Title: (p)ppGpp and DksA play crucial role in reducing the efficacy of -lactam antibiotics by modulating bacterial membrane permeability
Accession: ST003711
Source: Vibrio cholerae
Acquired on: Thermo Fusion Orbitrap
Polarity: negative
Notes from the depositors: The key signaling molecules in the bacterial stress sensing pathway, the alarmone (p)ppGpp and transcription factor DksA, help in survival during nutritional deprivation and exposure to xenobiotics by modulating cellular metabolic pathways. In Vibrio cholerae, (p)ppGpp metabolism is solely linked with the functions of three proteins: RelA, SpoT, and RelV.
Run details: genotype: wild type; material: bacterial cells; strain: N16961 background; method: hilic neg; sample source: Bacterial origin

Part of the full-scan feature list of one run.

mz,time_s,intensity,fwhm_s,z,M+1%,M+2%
337.879,225,6.0e3,14,-,-,-
225.186,225,6.0e3,115,-,-,-
317.910,225,5.8e3,18,-,-,-
292.880,225,5.2e3,16,-,-,-
236.971,225,5.1e3,48,-,-,-
186.019,227,2.8e4,27,-,-,-
357.854,227,1.2e4,48,-,-,-
234.004,227,1.0e4,28,-,-,-
158.127,227,6.5e3,82,-,-,-
285.023,227,6.1e3,44,-,-,-
130.051,227,5.7e3,16,-,-,-
453.229,227,5.1e3,23,-,-,-
408.763,228,2.3e4,46,-,-,-
100.933,228,1.2e4,44,-,-,-
551.105,228,1.1e4,14,-,-,-
353.077,228,6.2e3,12,-,-,-
706.490,228,5.6e3,30,-,-,-
334.020,228,5.6e3,16,-,-,-
225.972,228,5.1e3,18,-,-,-
513.150,230,2.4e4,20,1,26,37
482.695,230,2.0e4,48,-,-,-
444.247,230,1.1e4,11,-,-,-
540.169,230,1.0e4,20,-,-,-
700.634,230,8.8e3,28,-,-,-
686.522,230,6.5e3,20,-,-,-
331.839,230,6.4e3,37,-,-,-
852.494,230,6.0e3,16,-,-,-
319.907,230,6.0e3,21,-,-,-
443.929,230,5.9e3,14,-,-,-
407.952,230,5.2e3,16,-,-,-
166.996,232,3.4e4,18,-,-,-
202.973,232,2.3e4,44,-,-,-
466.721,232,1.1e4,51,-,-,-
354.880,232,1.0e4,37,-,-,-
776.564,232,8.8e3,34,-,-,-
145.035,232,7.2e3,28,-,-,-
410.760,232,6.4e3,46,-,-,-
414.850,232,5.3e3,60,-,-,-
175.025,232,5.3e3,25,-,-,-
227.937,234,4.7e4,53,-,-,-
